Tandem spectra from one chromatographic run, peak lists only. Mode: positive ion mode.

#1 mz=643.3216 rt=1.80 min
Product m/z | relative abundance
140.064 | 21
268.098 | 19
375.216 | 36
390.069 | 40
394.171 | 20
397.086 | 17
412.081 | 19
484.265 | 18
516.247 | 18
643.324 | 100

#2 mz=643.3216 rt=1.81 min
Product m/z | relative abundance
109.027 | 31
140.064 | 42
185.051 | 33
185.156 | 38
222.138 | 38
306.259 | 33
327.035 | 32
354.037 | 59
465.286 | 35
643.322 | 100

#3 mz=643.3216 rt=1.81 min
Product m/z | relative abundance
53.000 | 74
58.035 | 76
72.080 | 87
154.091 | 84
176.060 | 74
321.107 | 76
373.129 | 76
430.212 | 86
463.262 | 83
481.275 | 100

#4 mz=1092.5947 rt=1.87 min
Product m/z | relative abundance
137.088 | 1
447.420 | 1
910.519 | 1
940.488 | 1
943.194 | 1
1029.817 | 1
1048.567 | 1
1087.825 | 1
1091.031 | 1
1092.601 | 100

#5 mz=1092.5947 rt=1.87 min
Product m/z | relative abundance
282.178 | 2
485.172 | 3
555.170 | 2
722.475 | 2
871.198 | 3
925.513 | 2
1020.593 | 2
1048.565 | 2
1049.578 | 2
1092.604 | 100

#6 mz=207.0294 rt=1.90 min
Product m/z | relative abundance
87.024 | 9
118.995 | 7
121.026 | 8
149.022 | 39
149.064 | 8
169.071 | 8
189.016 | 10
190.998 | 68
191.997 | 31
207.032 | 100

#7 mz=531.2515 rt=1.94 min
Product m/z | relative abundance
109.098 | 12
218.070 | 9
251.058 | 10
266.994 | 10
268.135 | 15
300.186 | 11
418.183 | 12
503.268 | 9
504.263 | 10
531.256 | 100

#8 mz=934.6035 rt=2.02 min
Product m/z | relative abundance
646.461 | 1
654.427 | 1
918.211 | 1
934.612 | 100

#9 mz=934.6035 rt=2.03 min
Product m/z | relative abundance
405.305 | 1
480.325 | 1
571.192 | 1
609.417 | 1
722.492 | 1
820.521 | 1
906.608 | 2
907.604 | 1
929.713 | 1
934.613 | 100

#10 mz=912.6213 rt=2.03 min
Product m/z | relative abundance
84.096 | 1
261.171 | 2
417.263 | 1
504.367 | 2
533.629 | 1
539.416 | 3
687.472 | 1
739.505 | 1
894.596 | 1
912.627 | 100

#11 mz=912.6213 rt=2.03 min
Product m/z | relative abundance
77.056 | 2
84.096 | 3
86.114 | 2
120.097 | 2
185.142 | 6
454.309 | 2
616.419 | 3
687.452 | 2
894.615 | 4
912.630 | 100

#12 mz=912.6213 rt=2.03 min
Product m/z | relative abundance
86.114 | 57
129.119 | 42
155.133 | 26
242.209 | 47
261.180 | 21
374.256 | 22
539.404 | 21
685.025 | 24
686.465 | 29
912.632 | 100

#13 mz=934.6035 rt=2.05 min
Product m/z | relative abundance
451.168 | 2
576.945 | 1
722.492 | 3
793.526 | 6
824.552 | 2
830.441 | 4
934.603 | 100

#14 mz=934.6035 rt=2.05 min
Product m/z | relative abundance
340.183 | 9
414.193 | 5
480.819 | 3
687.382 | 3
688.305 | 5
859.486 | 7
872.290 | 10
906.623 | 5
916.194 | 3
934.609 | 100

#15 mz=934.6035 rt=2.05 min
Product m/z | relative abundance
113.124 | 2
154.146 | 15
332.252 | 5
356.182 | 4
393.190 | 2
546.202 | 2
549.194 | 6
763.409 | 2
906.591 | 2
934.606 | 100

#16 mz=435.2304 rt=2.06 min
Product m/z | relative abundance
72.098 | 100
81.090 | 53
83.108 | 99
85.046 | 38
120.100 | 75
143.076 | 34
186.144 | 60
218.134 | 52
223.149 | 36
384.232 | 42

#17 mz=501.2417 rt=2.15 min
Product m/z | relative abundance
59.060 | 2
63.936 | 1
184.129 | 2
242.124 | 2
255.127 | 2
266.084 | 2
325.265 | 2
347.209 | 2
484.180 | 2
501.243 | 100

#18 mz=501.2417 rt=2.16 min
Product m/z | relative abundance
111.013 | 5
116.067 | 9
127.036 | 6
151.068 | 11
168.018 | 5
170.016 | 7
254.082 | 6
403.013 | 5
405.259 | 6
501.244 | 100

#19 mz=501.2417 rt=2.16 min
Product m/z | relative abundance
140.067 | 37
174.121 | 48
238.187 | 38
295.069 | 40
327.183 | 66
360.196 | 35
382.187 | 38
390.165 | 100
442.196 | 36
473.256 | 72

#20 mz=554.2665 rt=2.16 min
Product m/z | relative abundance
57.067 | 3
153.025 | 3
164.995 | 3
196.055 | 2
209.077 | 2
409.264 | 2
487.245 | 2
533.793 | 3
538.297 | 2
554.269 | 100

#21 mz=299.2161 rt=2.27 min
Product m/z | relative abundance
107.087 | 1
191.073 | 13
243.138 | 2
267.013 | 3
282.152 | 5
283.047 | 2
299.217 | 100

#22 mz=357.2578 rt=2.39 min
Product m/z | relative abundance
57.070 | 49
73.050 | 100

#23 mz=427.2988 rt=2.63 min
Product m/z | relative abundance
427.204 | 1
427.304 | 100

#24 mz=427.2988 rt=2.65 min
Product m/z | relative abundance
153.161 | 3
158.962 | 2
345.232 | 2
413.314 | 1
427.303 | 100

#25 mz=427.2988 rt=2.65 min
Product m/z | relative abundance
51.075 | 2
73.045 | 5
81.069 | 4
123.044 | 3
129.052 | 1
147.053 | 6
175.110 | 1
425.069 | 1
427.305 | 100

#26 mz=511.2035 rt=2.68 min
Product m/z | relative abundance
59.047 | 11
73.064 | 19
89.059 | 11
90.063 | 19
133.085 | 12
138.090 | 35
233.111 | 23
371.282 | 15
391.147 | 15
511.200 | 100

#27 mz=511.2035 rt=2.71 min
Product m/z | relative abundance
150.091 | 5
151.072 | 15
167.031 | 8
195.060 | 4
225.083 | 5
262.082 | 9
315.135 | 4
406.318 | 4
407.281 | 4
511.206 | 100

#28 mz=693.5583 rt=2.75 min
Product m/z | relative abundance
81.067 | 1
105.072 | 1
641.317 | 1
691.656 | 1
693.566 | 100

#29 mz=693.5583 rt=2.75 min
Product m/z | relative abundance
85.026 | 1
119.053 | 1
193.100 | 1
220.128 | 1
419.237 | 1
478.220 | 1
487.307 | 1
612.319 | 1
643.349 | 2
693.564 | 100

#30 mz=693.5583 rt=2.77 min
Product m/z | relative abundance
693.278 | 1
693.374 | 1
693.493 | 1
693.565 | 100

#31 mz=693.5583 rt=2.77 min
Product m/z | relative abundance
396.212 | 1
538.297 | 1
589.427 | 1
659.409 | 1
693.563 | 100

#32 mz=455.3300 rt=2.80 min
Product m/z | relative abundance
69.068 | 39
115.039 | 100
171.059 | 43
172.064 | 49
226.085 | 32
261.126 | 38
321.085 | 37
375.110 | 39
398.233 | 35
455.328 | 67

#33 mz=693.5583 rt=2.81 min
Product m/z | relative abundance
693.406 | 1
693.565 | 100

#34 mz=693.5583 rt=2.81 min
Product m/z | relative abundance
144.099 | 1
204.062 | 1
242.286 | 1
657.393 | 1
693.566 | 100

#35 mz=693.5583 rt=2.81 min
Product m/z | relative abundance
60.044 | 2
85.025 | 2
121.099 | 1
137.101 | 1
242.289 | 2
252.029 | 1
317.162 | 1
637.324 | 2
639.349 | 2
693.566 | 100

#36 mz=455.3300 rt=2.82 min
Product m/z | relative abundance
455.336 | 100

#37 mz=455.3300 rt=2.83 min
Product m/z | relative abundance
95.053 | 1
455.336 | 100

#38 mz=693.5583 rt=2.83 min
Product m/z | relative abundance
474.250 | 1
641.246 | 1
693.564 | 100

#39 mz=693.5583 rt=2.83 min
Product m/z | relative abundance
59.049 | 1
87.047 | 1
317.168 | 1
324.176 | 1
381.077 | 1
413.192 | 1
476.271 | 1
579.324 | 1
679.327 | 1
693.566 | 100

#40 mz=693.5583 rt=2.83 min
Product m/z | relative abundance
71.088 | 2
108.040 | 3
219.180 | 2
318.183 | 2
339.284 | 1
377.244 | 2
520.451 | 2
559.326 | 1
637.332 | 2
693.565 | 100

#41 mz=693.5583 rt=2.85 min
Product m/z | relative abundance
692.302 | 1
693.396 | 1
693.442 | 1
693.475 | 1
693.564 | 100
693.731 | 1
693.919 | 1
693.995 | 1

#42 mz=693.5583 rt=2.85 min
Product m/z | relative abundance
657.648 | 1
693.564 | 100

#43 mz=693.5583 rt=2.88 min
Product m/z | relative abundance
693.470 | 1
693.565 | 100
693.998 | 1

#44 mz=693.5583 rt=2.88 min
Product m/z | relative abundance
410.297 | 1
693.565 | 100

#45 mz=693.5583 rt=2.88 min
Product m/z | relative abundance
119.046 | 1
427.291 | 1
536.252 | 1
658.436 | 1
677.548 | 1
689.914 | 1
693.563 | 100

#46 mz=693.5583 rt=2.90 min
Product m/z | relative abundance
281.049 | 2
309.205 | 1
607.358 | 1
629.331 | 1
693.565 | 100

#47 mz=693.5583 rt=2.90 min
Product m/z | relative abundance
281.219 | 1
282.136 | 1
336.214 | 1
385.144 | 1
399.273 | 1
424.237 | 1
591.438 | 1
637.421 | 1
676.543 | 1
693.563 | 100

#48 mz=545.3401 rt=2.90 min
Product m/z | relative abundance
207.166 | 4
249.152 | 3
427.204 | 1
431.265 | 1
486.237 | 2
545.344 | 100

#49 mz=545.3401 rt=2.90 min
Product m/z | relative abundance
149.056 | 12
165.053 | 5
187.999 | 8
200.863 | 6
202.081 | 8
249.150 | 3
289.096 | 6
301.217 | 13
518.110 | 4
545.344 | 100

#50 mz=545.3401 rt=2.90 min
Product m/z | relative abundance
120.087 | 43
165.147 | 63
169.087 | 72
205.077 | 80
233.072 | 100
259.195 | 92
278.165 | 46
345.925 | 63
499.168 | 90
545.334 | 53

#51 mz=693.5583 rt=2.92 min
Product m/z | relative abundance
354.063 | 1
689.677 | 1
690.382 | 1
693.564 | 100

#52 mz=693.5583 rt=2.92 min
Product m/z | relative abundance
139.148 | 1
351.200 | 2
545.479 | 1
608.331 | 1
609.589 | 2
649.401 | 1
689.654 | 1
691.601 | 1
693.567 | 100

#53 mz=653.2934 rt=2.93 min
Product m/z | relative abundance
57.031 | 1
239.234 | 2
294.281 | 1
341.315 | 1
395.298 | 1
435.202 | 1
545.889 | 1
653.299 | 100

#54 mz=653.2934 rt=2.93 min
Product m/z | relative abundance
81.068 | 3
109.098 | 2
120.013 | 2
249.266 | 2
269.140 | 4
489.253 | 3
563.264 | 2
635.296 | 2
636.281 | 2
653.299 | 100

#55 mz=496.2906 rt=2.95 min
Product m/z | relative abundance
441.109 | 1
496.297 | 100

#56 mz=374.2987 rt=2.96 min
Product m/z | relative abundance
336.201 | 3
355.864 | 11
374.302 | 100

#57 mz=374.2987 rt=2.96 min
Product m/z | relative abundance
184.893 | 26
374.303 | 100

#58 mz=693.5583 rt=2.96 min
Product m/z | relative abundance
339.247 | 2
452.180 | 1
536.227 | 1
587.557 | 1
638.595 | 1
647.447 | 1
689.321 | 1
690.992 | 1
693.563 | 100

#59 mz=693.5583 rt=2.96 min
Product m/z | relative abundance
293.126 | 2
535.228 | 1
552.487 | 2
609.362 | 3
675.070 | 1
689.714 | 1
689.884 | 1
693.564 | 100

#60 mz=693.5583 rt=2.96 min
Product m/z | relative abundance
381.291 | 3
409.127 | 5
410.232 | 3
460.205 | 3
535.235 | 5
536.228 | 4
551.348 | 6
619.443 | 3
626.374 | 5
693.566 | 100

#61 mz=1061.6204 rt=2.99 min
Product m/z | relative abundance
86.966 | 2
227.087 | 21
227.139 | 3
961.612 | 5
1018.795 | 2
1044.984 | 6
1048.599 | 3
1058.667 | 4
1061.624 | 100

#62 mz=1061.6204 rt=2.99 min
Product m/z | relative abundance
265.106 | 8
298.830 | 3
604.297 | 5
646.276 | 2
705.233 | 9
840.604 | 8
914.530 | 6
969.316 | 5
1061.627 | 100

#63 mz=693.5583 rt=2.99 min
Product m/z | relative abundance
312.076 | 3
330.239 | 5
333.208 | 1
372.082 | 1
423.176 | 2
553.320 | 5
658.605 | 1
678.524 | 1
689.582 | 1
693.564 | 100

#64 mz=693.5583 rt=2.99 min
Product m/z | relative abundance
81.068 | 6
161.119 | 3
188.099 | 3
231.070 | 3
354.170 | 3
481.318 | 3
583.349 | 2
583.382 | 2
628.260 | 4
693.562 | 100

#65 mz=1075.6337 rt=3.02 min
Product m/z | relative abundance
459.222 | 3
525.370 | 3
604.272 | 3
646.275 | 2
753.508 | 2
796.581 | 3
1042.661 | 2
1054.990 | 2
1068.658 | 1
1075.644 | 100

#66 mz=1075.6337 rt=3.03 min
Product m/z | relative abundance
57.034 | 4
207.143 | 5
596.276 | 3
770.085 | 2
910.592 | 2
939.442 | 2
939.682 | 2
943.977 | 2
1009.138 | 2
1075.642 | 100

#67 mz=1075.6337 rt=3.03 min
Product m/z | relative abundance
181.028 | 4
349.035 | 7
456.827 | 4
535.244 | 4
545.263 | 4
627.428 | 4
703.465 | 5
949.512 | 3
949.598 | 4
1075.645 | 100

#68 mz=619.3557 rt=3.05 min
Product m/z | relative abundance
83.048 | 1
85.029 | 3
171.056 | 1
249.112 | 1
250.110 | 1
289.161 | 1
293.202 | 1
391.153 | 2
499.290 | 2
619.361 | 100

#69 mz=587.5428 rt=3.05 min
Product m/z | relative abundance
572.310 | 1
587.548 | 100

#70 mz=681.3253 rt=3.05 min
Product m/z | relative abundance
81.034 | 2
221.177 | 2
225.080 | 6
274.246 | 2
515.296 | 3
589.292 | 3
590.300 | 1
592.290 | 2
663.321 | 2
681.334 | 100

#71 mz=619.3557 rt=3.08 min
Product m/z | relative abundance
141.100 | 23
243.938 | 46
293.214 | 62
301.107 | 61
303.225 | 62
414.936 | 62
552.101 | 15
555.217 | 100

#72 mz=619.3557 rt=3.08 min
Product m/z | relative abundance
133.090 | 5
208.097 | 4
249.138 | 5
358.292 | 5
377.944 | 7
391.205 | 18
413.399 | 9
447.332 | 9
488.735 | 7
619.356 | 100

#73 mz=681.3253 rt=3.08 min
Product m/z | relative abundance
154.079 | 16
386.064 | 5
394.232 | 6
508.109 | 10
509.950 | 5
516.290 | 7
589.309 | 4
624.339 | 4
679.470 | 5
681.331 | 100

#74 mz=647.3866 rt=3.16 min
Product m/z | relative abundance
121.065 | 1
445.959 | 1
647.395 | 100

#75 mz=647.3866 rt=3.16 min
Product m/z | relative abundance
89.058 | 1
121.065 | 3
160.068 | 3
211.097 | 1
226.067 | 1
335.176 | 1
391.145 | 2
527.324 | 1
528.327 | 2
647.394 | 100

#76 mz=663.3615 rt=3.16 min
Product m/z | relative abundance
107.046 | 100
164.100 | 43
407.150 | 15
422.239 | 70
526.621 | 11
608.364 | 10

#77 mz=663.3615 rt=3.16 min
Product m/z | relative abundance
57.031 | 7
109.102 | 5
207.157 | 5
282.044 | 4
293.173 | 6
309.286 | 4
359.213 | 7
463.366 | 3
496.286 | 4
663.368 | 100

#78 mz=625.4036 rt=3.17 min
Product m/z | relative abundance
81.036 | 21
92.027 | 22
104.946 | 8
105.070 | 100
106.072 | 23
433.229 | 15
473.938 | 14
505.349 | 10
623.373 | 8
625.405 | 59

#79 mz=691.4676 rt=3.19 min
Product m/z | relative abundance
131.083 | 2
266.108 | 2
317.166 | 2
379.169 | 4
407.154 | 4
435.234 | 100
435.736 | 2
436.237 | 35
437.245 | 6
453.243 | 3

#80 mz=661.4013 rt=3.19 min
Product m/z | relative abundance
58.073 | 2
69.031 | 2
85.027 | 1
309.284 | 2
391.144 | 1
392.142 | 2
457.312 | 2
541.340 | 1
628.446 | 1
661.407 | 100

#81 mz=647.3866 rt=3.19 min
Product m/z | relative abundance
292.101 | 3
293.203 | 2
391.207 | 5
392.210 | 6
392.476 | 1
644.132 | 1
645.615 | 1
647.388 | 100

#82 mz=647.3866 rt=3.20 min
Product m/z | relative abundance
69.031 | 5
111.114 | 9
265.206 | 6
276.187 | 3
391.205 | 47
391.915 | 3
392.210 | 7
393.225 | 6
600.389 | 4
647.393 | 100

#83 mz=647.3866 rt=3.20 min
Product m/z | relative abundance
57.070 | 21
83.053 | 6
242.283 | 13
335.145 | 8
335.212 | 5
391.207 | 100
392.215 | 20
537.365 | 5
630.486 | 8
647.387 | 57

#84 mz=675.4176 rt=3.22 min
Product m/z | relative abundance
395.346 | 1
675.424 | 100

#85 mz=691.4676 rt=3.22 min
Product m/z | relative abundance
407.137 | 3
435.159 | 5
435.234 | 67
436.235 | 19
436.791 | 2
437.236 | 9
438.237 | 2
453.244 | 6
676.652 | 2
691.476 | 100

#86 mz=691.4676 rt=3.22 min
Product m/z | relative abundance
59.048 | 1
144.076 | 2
295.107 | 2
379.187 | 2
407.252 | 2
435.235 | 100
436.234 | 31
437.233 | 2
453.249 | 5
454.245 | 4

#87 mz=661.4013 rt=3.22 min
Product m/z | relative abundance
345.096 | 3
370.190 | 2
407.174 | 10
526.932 | 7
536.360 | 9
601.441 | 11
661.398 | 100

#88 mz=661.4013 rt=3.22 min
Product m/z | relative abundance
101.093 | 36
197.191 | 19
307.266 | 6
495.247 | 19
552.329 | 6
643.633 | 8
645.362 | 18
646.664 | 6
657.653 | 4
661.400 | 100

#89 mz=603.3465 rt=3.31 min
Product m/z | relative abundance
178.134 | 1
313.269 | 1
603.354 | 100

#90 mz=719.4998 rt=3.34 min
Product m/z | relative abundance
59.057 | 2
169.043 | 1
435.234 | 23
436.246 | 4
436.328 | 1
437.251 | 1
437.398 | 1
453.240 | 2
654.942 | 1
719.505 | 100

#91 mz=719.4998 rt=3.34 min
Product m/z | relative abundance
119.080 | 1
240.070 | 1
407.232 | 2
435.237 | 100
436.236 | 27
437.236 | 5
447.966 | 1
719.508 | 35

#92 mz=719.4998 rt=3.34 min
Product m/z | relative abundance
57.069 | 2
93.031 | 2
379.173 | 4
435.235 | 100
436.238 | 33
437.236 | 6
438.245 | 1
453.241 | 3
453.261 | 1
607.274 | 2

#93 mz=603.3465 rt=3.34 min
Product m/z | relative abundance
137.053 | 9
165.075 | 16
234.123 | 6
239.087 | 6
468.341 | 6
503.333 | 8
570.172 | 21
587.773 | 8
588.344 | 5
603.350 | 100

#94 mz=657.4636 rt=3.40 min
Product m/z | relative abundance
374.192 | 1
657.469 | 100

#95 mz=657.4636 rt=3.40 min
Product m/z | relative abundance
163.151 | 6
205.051 | 6
261.112 | 8
317.168 | 51
318.174 | 20
320.186 | 6
373.197 | 6
601.405 | 6
602.394 | 6
657.468 | 100

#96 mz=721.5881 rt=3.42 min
Product m/z | relative abundance
717.953 | 1
721.596 | 100

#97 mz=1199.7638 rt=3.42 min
Product m/z | relative abundance
836.887 | 11
1199.769 | 100

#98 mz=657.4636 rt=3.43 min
Product m/z | relative abundance
71.047 | 1
299.177 | 3
317.172 | 2
390.233 | 1
603.401 | 2
657.472 | 100

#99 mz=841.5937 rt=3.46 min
Product m/z | relative abundance
81.029 | 1
330.052 | 4
330.085 | 1
355.871 | 1
626.026 | 1
647.910 | 1
705.447 | 1
717.539 | 1
837.346 | 1
841.599 | 100

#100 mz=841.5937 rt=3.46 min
Product m/z | relative abundance
105.068 | 1
175.129 | 1
381.958 | 1
389.218 | 1
549.497 | 1
589.312 | 1
710.436 | 1
801.483 | 1
810.549 | 1
841.600 | 100

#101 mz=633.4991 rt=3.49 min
Product m/z | relative abundance
227.182 | 1
569.397 | 2
629.778 | 2
630.524 | 1
630.688 | 2
631.818 | 1
633.504 | 100

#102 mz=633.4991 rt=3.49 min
Product m/z | relative abundance
104.067 | 2
139.141 | 3
156.085 | 3
343.301 | 2
362.935 | 2
393.190 | 2
433.321 | 2
561.478 | 3
617.516 | 4
633.505 | 100

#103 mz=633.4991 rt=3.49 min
Product m/z | relative abundance
57.068 | 8
122.102 | 9
239.091 | 11
293.204 | 15
313.282 | 8
321.246 | 25
322.238 | 14
341.309 | 9
378.283 | 11
633.503 | 100

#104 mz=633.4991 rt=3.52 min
Product m/z | relative abundance
85.101 | 1
109.098 | 1
145.108 | 1
237.996 | 2
283.263 | 2
293.208 | 1
297.277 | 2
321.239 | 3
616.613 | 1
633.503 | 100

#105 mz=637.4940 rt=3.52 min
Product m/z | relative abundance
265.181 | 2
273.051 | 1
281.051 | 2
423.302 | 1
623.027 | 2
624.042 | 1
633.609 | 1
634.550 | 1
637.500 | 100

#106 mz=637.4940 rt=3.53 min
Product m/z | relative abundance
223.060 | 4
247.171 | 3
283.106 | 3
283.263 | 5
284.264 | 3
310.277 | 4
311.290 | 3
323.224 | 5
485.384 | 3
637.500 | 100

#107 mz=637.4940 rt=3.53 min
Product m/z | relative abundance
81.032 | 8
81.069 | 21
131.052 | 22
252.280 | 10
269.243 | 13
283.045 | 8
283.263 | 30
311.293 | 23
312.294 | 10
637.499 | 100

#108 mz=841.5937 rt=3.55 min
Product m/z | relative abundance
59.047 | 1
151.073 | 1
157.124 | 1
295.124 | 1
427.277 | 1
571.508 | 1
749.934 | 1
841.601 | 100

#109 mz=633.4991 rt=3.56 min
Product m/z | relative abundance
209.073 | 4
283.261 | 9
284.261 | 2
321.241 | 2
415.341 | 3
521.620 | 4
523.263 | 2
579.578 | 3
588.453 | 2
633.503 | 100

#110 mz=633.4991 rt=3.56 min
Product m/z | relative abundance
59.058 | 9
108.086 | 6
129.056 | 4
221.136 | 6
269.248 | 7
273.235 | 7
283.262 | 66
284.264 | 7
285.260 | 4
633.505 | 100

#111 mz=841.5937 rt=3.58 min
Product m/z | relative abundance
585.365 | 1
613.440 | 2
688.694 | 1
839.257 | 1
841.600 | 100

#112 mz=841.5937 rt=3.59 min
Product m/z | relative abundance
60.055 | 1
87.044 | 1
293.214 | 1
591.535 | 3
592.511 | 1
668.044 | 1
703.470 | 1
743.640 | 2
827.181 | 1
841.602 | 100

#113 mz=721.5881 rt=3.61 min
Product m/z | relative abundance
223.057 | 1
281.057 | 1
347.286 | 1
397.289 | 1
398.294 | 1
489.453 | 1
688.605 | 1
694.999 | 1
717.168 | 1
721.596 | 100

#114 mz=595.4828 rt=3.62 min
Product m/z | relative abundance
57.068 | 5
211.203 | 5
240.827 | 3
285.242 | 6
313.275 | 2
521.501 | 2
595.488 | 100

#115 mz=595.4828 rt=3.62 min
Product m/z | relative abundance
137.130 | 6
218.035 | 8
220.960 | 8
283.043 | 5
314.285 | 6
527.965 | 9
534.556 | 11
553.420 | 9
562.489 | 7
595.487 | 100

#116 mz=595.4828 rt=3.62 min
Product m/z | relative abundance
55.051 | 46
73.061 | 79
127.145 | 100
310.314 | 48
311.286 | 60
322.336 | 47
437.326 | 49
461.034 | 43
489.239 | 22
539.395 | 55

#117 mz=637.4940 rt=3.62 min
Product m/z | relative abundance
281.040 | 1
341.298 | 1
622.545 | 1
633.813 | 1
634.097 | 1
637.500 | 100

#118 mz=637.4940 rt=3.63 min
Product m/z | relative abundance
62.979 | 3
281.049 | 3
283.049 | 3
283.265 | 1
311.298 | 2
464.331 | 2
559.699 | 1
563.329 | 1
621.526 | 1
637.501 | 100

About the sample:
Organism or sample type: Antarctic bacteria
Instrument: Agilent QTOF
Medium: R2YE
Treatment: untreated control
Dataset: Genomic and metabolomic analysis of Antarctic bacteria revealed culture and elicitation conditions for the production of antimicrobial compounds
